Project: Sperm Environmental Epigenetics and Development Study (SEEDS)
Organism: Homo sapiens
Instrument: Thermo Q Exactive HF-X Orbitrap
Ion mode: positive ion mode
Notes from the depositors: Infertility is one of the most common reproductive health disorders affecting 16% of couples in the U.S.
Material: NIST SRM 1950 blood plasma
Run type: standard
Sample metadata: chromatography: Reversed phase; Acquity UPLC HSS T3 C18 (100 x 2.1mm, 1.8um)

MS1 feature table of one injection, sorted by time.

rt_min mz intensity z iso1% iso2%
6.74 183.0629 1.0e6 - - -
6.74 384.4286 3.0e5 - - -
6.74 183.0266 1.8e5 - - -
6.74 158.0813 1.7e5 - - -
6.74 112.0870 1.6e5 - - -
6.74 122.0602 1.5e5 - - -
6.76 126.0550 6.2e5 - - -
6.76 158.0870 1.7e5 - - -
6.76 137.0009 1.4e5 - - -
6.81 207.0992 1.2e6 - - -
6.81 156.1020 5.3e5 - - -
6.81 141.0774 1.9e5 - - -
6.81 189.0436 1.6e5 - - -
6.89 99.0805 1.0e7 - - -
6.92 152.0166 8.9e6 - - -
6.92 215.1254 4.6e6 1 9 -
6.92 102.9703 3.1e6 - - -
6.92 173.9985 2.3e6 - - -
6.92 123.0441 7.3e5 - - -
6.92 179.1043 4.6e5 - - -
6.92 181.0492 2.8e5 - - -
6.92 269.1358 2.4e5 - - -
6.92 117.1023 1.7e5 - - -
6.92 157.0022 1.6e5 - - -
6.94 211.0941 1.2e6 - - -
6.94 199.0941 8.4e5 - - -
6.94 277.0958 3.0e5 - - -
6.94 127.1119 1.6e5 - - -
6.94 183.0260 1.5e5 - - -
7.02 300.2168 3.3e6 - - -
7.02 251.0890 2.3e5 - - -
7.05 125.0391 5.5e6 - - -
7.05 181.0288 1.4e6 - - -
7.05 123.0441 7.7e5 - - -
7.05 151.0731 4.5e5 - - -
7.05 129.0911 3.9e5 - - -
7.05 174.9915 3.6e5 - - -
7.05 177.0887 2.1e5 - - -
7.05 294.9198 1.6e5 - - -
7.05 142.9494 1.5e5 - - -
7.07 143.0340 8.3e5 - - -
7.07 384.4286 2.9e5 - - -
7.07 249.1097 2.9e5 - - -
7.07 107.0284 1.8e5 - - -
7.07 231.0475 1.7e5 - - -
7.07 313.1432 1.6e5 - - -
7.10 193.0837 7.6e6 1 9 -
7.10 73.0648 7.6e6 - - -
7.10 127.0347 6.3e6 - - -
7.10 161.0122 3.1e6 - - -
7.10 189.0523 1.1e6 - - -
7.10 153.0911 1.0e6 - - -
7.10 171.1016 7.9e5 - - -
7.10 111.0442 7.9e5 - - -
7.10 205.0120 7.0e5 - - -
7.10 135.0326 5.0e5 - - -
7.10 207.0629 3.7e5 - - -
7.10 83.0492 3.6e5 - - -
7.10 221.1148 3.2e5 - - -
7.10 255.0539 2.7e5 - - -
7.10 207.9665 1.9e5 - - -
7.10 137.9917 1.8e5 - - -
7.10 226.9515 1.8e5 - - -
7.10 239.0587 1.7e5 - - -
7.10 248.0341 1.5e5 - - -
7.12 167.1043 4.7e5 - - -
7.12 141.0911 4.4e5 - - -
7.12 107.0017 3.0e5 - - -
7.12 165.9811 2.2e5 - - -
7.12 143.0702 1.8e5 - - -
7.12 116.1435 1.7e5 - - -
7.15 213.1097 1.3e6 - - -
7.15 163.0732 2.9e5 - - -
7.15 148.0022 1.5e5 - - -
7.20 73.0648 7.8e6 - - -
7.20 211.1441 3.0e6 - - -
7.20 233.1260 7.5e5 - - -
7.20 83.0856 1.8e5 - - -
7.20 467.8744 1.7e5 - - -
7.20 137.9920 1.5e5 - - -
7.23 160.0758 7.4e5 - - -
7.23 227.0890 2.4e5 - - -
7.25 235.0941 5.8e5 - - -
7.25 218.9799 1.4e5 - - -
7.30 221.0785 9.4e5 - - -
7.33 151.0053 1.0e7 - - -
7.33 217.1072 1.9e6 - - -
7.33 173.0809 7.3e5 - - -
7.35 91.0391 7.5e6 1 4 -
7.35 161.0122 3.4e6 - - -
7.35 194.1153 2.3e6 - - -
7.35 226.1413 1.3e6 - - -
7.35 172.1332 5.4e5 - - -
7.35 251.0889 4.8e5 - - -
7.35 135.0234 4.3e5 - - -
7.35 272.9171 3.2e5 - - -
7.35 148.0022 2.2e5 - - -
7.35 139.0184 1.8e5 - - -
7.38 126.0550 5.6e5 - - -
7.38 173.0245 2.6e5 - - -
7.41 437.2358 1.9e6 - - -
7.41 149.0030 1.4e6 - - -
7.41 253.1046 3.7e5 - - -
7.41 140.1153 1.6e5 - - -
7.41 115.0868 1.5e5 - - -
7.43 146.0602 5.4e5 - - -
7.43 139.0756 3.6e5 - - -
7.43 173.0332 2.7e5 - - -
7.43 99.0554 1.6e5 - - -
7.46 211.1441 1.7e6 - - -
7.46 199.0941 8.2e5 - - -
7.46 120.0809 6.3e5 - - -
7.46 202.0468 1.8e5 - - -
7.46 158.0871 1.8e5 - - -
7.48 135.0327 5.2e5 - - -
7.48 163.9735 1.5e5 - - -
7.51 153.0340 1.6e6 - - -
7.51 223.0941 8.4e5 - - -
7.51 105.0731 8.2e5 - - -
7.51 143.0340 7.8e5 - - -
7.51 141.0026 5.3e5 - - -
7.51 181.0495 3.3e5 - - -
7.51 185.0289 1.8e5 - - -
7.51 127.0867 1.8e5 - - -
7.51 248.0341 1.8e5 - - -
7.51 186.9911 1.6e5 - - -
7.51 182.9507 1.6e5 - - -
7.51 75.0999 1.6e5 - - -
7.51 313.1434 1.5e5 - - -
7.51 140.0319 1.5e5 - - -
7.53 241.0682 3.0e6 - - -
7.53 159.0653 8.4e5 - - -
7.53 137.0595 3.0e5 - - -
7.53 143.0702 1.6e5 - - -
7.53 178.0106 1.6e5 - - -
7.53 213.0006 1.5e5 - - -
7.56 127.0347 6.5e6 - - -
7.56 171.0335 3.3e6 - - -
7.56 174.0322 1.2e6 - - -
7.56 149.0158 5.0e5 - - -
7.56 139.0762 3.4e5 - - -
7.56 150.0891 3.4e5 - - -
7.56 173.0338 2.3e5 - - -
7.56 187.0578 2.3e5 - - -
7.56 163.9806 1.9e5 - - -
7.56 189.0436 1.7e5 - - -
7.56 265.1046 1.6e5 - - -
7.56 174.1279 1.6e5 - - -
7.56 158.1177 1.4e5 - - -
7.59 128.1071 5.6e5 - - -
7.59 225.1097 5.0e5 - - -
7.59 217.0319 3.7e5 - - -
7.59 143.9987 3.2e5 - - -
7.59 152.9472 2.1e5 - - -
7.59 107.0284 2.0e5 - - -
7.59 227.0889 1.7e5 - - -
7.59 91.0948 1.6e5 - - -
7.59 158.0812 1.5e5 - - -
7.64 117.9348 1.8e5 - - -
7.64 135.9928 1.6e5 - - -
7.66 164.9907 1.9e5 - - -
7.69 197.0785 6.2e6 1 6 -
7.69 203.1278 1.1e6 - - -
7.69 189.1122 6.6e5 - - -
7.69 245.0696 5.1e5 - - -
7.69 175.0966 3.2e5 - - -
7.69 157.0860 3.1e5 - - -
7.69 172.0368 1.7e5 - - -
7.69 128.0820 1.6e5 - - -
7.71 149.0030 1.3e6 - - -
7.71 271.1151 7.2e5 - - -
7.71 181.0494 2.7e5 - - -
7.71 194.1175 2.4e5 - - -
7.71 173.0350 2.1e5 - - -
7.71 197.1156 2.0e5 - - -
7.71 88.9526 1.9e5 - - -
7.71 163.9807 1.8e5 - - -
7.71 125.0211 1.7e5 - - -
7.71 116.9782 1.7e5 - - -
7.71 177.0887 1.6e5 - - -
7.71 164.9716 1.5e5 - - -
7.74 73.0648 7.3e6 - - -
7.74 143.0340 7.4e5 - - -
7.74 179.1044 6.6e5 - - -
7.74 267.1202 4.3e5 - - -
7.74 201.0237 3.5e5 - - -
7.74 221.0785 3.2e5 - - -
7.74 175.0332 2.4e5 - - -
7.74 143.0693 1.6e5 - - -
7.74 226.9619 1.6e5 - - -
7.74 201.0734 1.4e5 - - -
7.77 167.0132 1.7e5 - - -
7.79 129.1024 1.6e5 - - -
7.82 356.2066 4.4e5 - - -
7.82 113.0961 2.4e5 - - -
7.84 213.1097 1.6e6 - - -
7.84 173.1173 4.5e5 - - -
7.84 229.0748 3.0e5 - - -
7.87 155.0703 3.8e5 - - -
7.87 285.1307 3.1e5 - - -
7.87 112.0870 1.7e5 - - -
7.90 91.0391 7.3e6 - - -
7.90 195.0629 1.0e6 - - -
7.90 181.0491 3.1e5 - - -
7.90 116.1435 1.8e5 - - -
7.90 140.0319 1.4e5 - - -
7.92 155.0314 2.6e5 - - -
7.92 142.1228 2.6e5 - - -
7.92 179.0638 2.6e5 - - -
7.92 147.0766 1.7e5 - - -
7.97 225.0433 2.5e6 - - -
7.97 149.0106 1.3e6 - - -
7.97 123.0442 6.7e5 - - -
7.97 241.1046 6.4e5 - - -
7.97 126.0551 5.6e5 - - -
7.97 94.0414 2.7e5 - - -
7.97 120.0809 2.1e5 - - -
7.97 172.0369 1.4e5 - - -
8.03 181.0836 2.5e6 - - -
8.03 183.0993 1.4e6 - - -
8.03 135.9929 1.5e5 - - -
8.05 168.9804 6.5e6 - - -
8.05 141.0911 7.2e5 - - -
8.05 248.0341 2.0e5 - - -
8.08 224.9844 1.4e6 - - -
8.08 256.0028 1.2e6 - - -
8.08 241.0382 5.7e5 - - -
8.08 153.0547 4.4e5 - - -
8.08 160.0131 4.0e5 - - -
8.08 163.0731 4.0e5 - - -
8.10 73.0648 7.2e6 - - -
8.10 158.9642 1.4e6 - - -
8.10 143.0340 7.1e5 - - -
8.10 137.0587 2.1e5 - - -
8.10 184.9734 1.7e5 - - -
8.13 91.0391 7.6e6 - - -
8.13 167.1067 3.0e6 - - -
8.13 139.1118 2.8e6 1 9 -
8.13 185.1173 1.7e6 - - -
8.13 221.1149 7.9e5 - - -
8.13 107.0856 6.1e5 - - -
8.13 149.0164 4.0e5 - - -
8.13 243.1203 2.5e5 - - -
8.13 231.9696 1.7e5 - - -
8.13 125.0211 1.6e5 - - -
8.13 160.1334 1.6e5 - - -
8.15 163.0755 9.7e5 - - -
8.15 115.0755 9.0e5 - - -
8.15 121.1013 8.7e5 - - -
8.15 95.0492 1.8e5 - - -
8.15 143.0693 1.8e5 - - -
8.18 286.2013 7.6e6 1 14 -
8.18 158.0813 1.8e5 - - -
8.21 135.9929 1.8e5 - - -
8.23 203.9933 1.8e5 - - -
8.23 149.0598 1.8e5 - - -
8.26 73.0649 7.5e6 - - -
8.26 149.0030 1.2e6 - - -
8.26 256.9447 4.7e5 - - -
8.26 148.0970 2.3e5 - - -
8.26 181.0019 1.8e5 - - -
8.26 467.8744 1.7e5 - - -
8.26 111.0224 1.7e5 - - -
8.28 127.0347 7.0e6 - - -
8.28 175.0258 2.2e6 - - -
8.28 164.9874 8.5e5 - - -
8.28 174.0003 2.1e5 - - -
8.31 172.0327 3.0e6 1 7 73
8.31 237.1097 1.6e6 - - -
8.31 143.0340 6.2e5 - - -
8.31 181.0495 3.3e5 - - -
8.31 72.9372 2.0e5 - - -
8.31 231.0476 1.9e5 - - -
8.34 84.9597 9.7e6 - - -
8.34 286.2012 1.7e6 - - -
8.34 149.0030 1.2e6 - - -
8.34 75.0805 1.8e5 - - -
8.36 209.1149 1.5e6 - - -
8.36 241.1409 9.1e5 - - -
8.36 177.0887 5.5e5 - - -
8.36 169.1224 4.3e5 - - -
8.36 227.1253 2.2e5 - - -
8.36 88.9526 2.2e5 - - -
8.36 239.0587 2.2e5 - - -
8.36 105.0704 1.9e5 - - -
8.36 295.9277 1.6e5 - - -
8.36 313.0774 1.5e5 - - -
8.39 223.1305 1.1e6 - - -
8.39 191.1044 6.5e5 - - -
8.39 151.1119 4.7e5 - - -
8.39 137.0597 2.4e5 - - -
8.39 97.0285 1.8e5 - - -
8.41 185.1150 4.5e6 - - -
8.41 167.1043 6.9e5 - - -
8.41 119.0857 2.0e5 - - -
8.44 103.0754 4.6e6 1 5 -
8.44 141.0911 6.5e5 - - -
8.44 241.1046 3.3e5 - - -
8.46 143.0705 1.7e5 - - -
8.46 255.9698 1.7e5 - - -
8.49 277.1410 1.8e6 - - -
8.49 143.0340 6.5e5 - - -
8.49 249.1098 4.0e5 - - -
8.49 173.0254 2.0e5 - - -
8.49 117.9348 2.0e5 - - -
8.49 140.0706 1.5e5 - - -
8.51 239.0913 6.2e6 - - -
8.51 195.0993 4.5e6 1 9 -
8.51 579.2877 8.9e5 - - -
8.51 723.6072 8.2e5 2 128 -
8.51 579.4883 7.5e5 - - -
8.51 139.0767 4.1e5 - - -
8.51 187.1330 2.5e5 - - -
8.51 173.0333 2.3e5 - - -
8.54 84.9598 9.3e6 - - -
8.54 168.9804 8.1e6 - - -
8.54 723.8579 1.1e6 - - -
8.54 579.0875 6.3e5 - - -
8.54 157.0022 2.3e5 - - -
8.54 391.2843 2.3e5 - - -
8.54 135.9567 1.9e5 - - -
8.54 137.9903 1.7e5 - - -
8.54 310.9315 1.7e5 - - -
8.54 190.0140 1.6e5 - - -
8.56 149.0030 1.2e6 1 16 -
8.56 235.0942 8.9e5 - - -
8.56 155.9561 1.6e5 - - -
8.59 211.1305 5.7e5 - - -
8.59 205.0836 3.4e5 - - -
8.59 158.1177 2.5e5 - - -
8.61 168.9804 8.4e6 - - -
8.61 127.0347 6.6e6 - - -
8.61 152.0166 5.3e5 - - -
8.61 148.9740 2.9e5 - - -
8.61 309.2035 2.4e5 - - -
8.61 191.0002 2.2e5 - - -
8.61 180.9804 2.1e5 - - -
8.61 111.0207 1.8e5 - - -
8.61 142.1228 1.8e5 - - -
8.64 148.0022 2.1e5 - - -
8.64 163.9808 2.1e5 - - -
8.67 239.1253 9.6e5 - - -
8.67 89.9400 1.6e5 - - -
8.69 116.9841 1.3e6 - - -
8.69 163.9735 2.3e5 - - -
8.69 173.0254 2.2e5 - - -
8.69 118.1203 2.0e5 - - -
8.71 229.1411 5.4e6 1 10 -
8.71 181.1200 4.9e5 - - -
8.71 295.1515 3.6e5 - - -
8.71 186.9911 2.1e5 - - -
8.71 83.0492 2.0e5 - - -
8.71 137.0595 1.9e5 - - -
8.71 157.1225 1.7e5 - - -
8.74 172.9790 2.5e6 - - -
8.74 174.9757 1.5e6 1 19 70
8.74 251.0889 5.9e5 - - -
8.74 140.9526 5.3e5 - - -
8.74 233.1148 3.6e5 - - -
8.74 144.9483 2.0e5 - - -
8.74 118.0500 1.9e5 - - -
8.74 107.0284 1.9e5 - - -
8.77 163.1330 3.8e6 - - -
8.77 199.0941 3.3e6 - - -
8.77 103.0391 3.5e5 - - -
8.77 255.9697 1.7e5 - - -
8.77 156.0329 1.7e5 - - -
8.77 153.9771 1.5e5 - - -
8.82 123.0442 7.4e5 - - -
8.82 310.2012 6.6e5 - - -
8.82 226.9619 2.5e5 - - -
8.82 178.0106 2.3e5 - - -
8.82 173.0333 2.2e5 - - -
8.82 158.0871 2.1e5 - - -
8.82 201.0734 2.1e5 - - -
8.82 206.9911 2.0e5 - - -
8.84 161.0962 1.9e6 - - -
8.84 201.0887 1.4e6 - - -
8.84 192.9908 5.2e5 - - -
8.84 163.9807 2.3e5 - - -
8.84 293.9346 2.0e5 - - -
8.84 137.9916 1.9e5 - - -
8.87 98.9843 7.7e6 - - -
8.87 155.0469 3.1e6 - - -
8.87 131.0106 8.3e5 - - -
8.87 269.1358 2.9e5 - - -
8.87 113.0962 1.5e5 - - -
8.89 102.9703 1.7e6 - - -
8.89 137.1327 8.7e5 - - -
8.89 143.0340 7.3e5 - - -
8.89 100.9321 4.0e5 - - -
8.89 146.0602 2.1e5 - - -
8.89 125.0599 1.9e5 - - -
8.92 223.0941 1.2e6 - - -
8.92 273.1671 1.1e6 - - -
8.92 191.0699 7.7e5 - - -
8.92 154.1227 1.9e5 - - -
8.92 105.0700 1.7e5 - - -
8.92 160.1334 1.7e5 - - -
8.94 181.0836 3.4e6 - - -
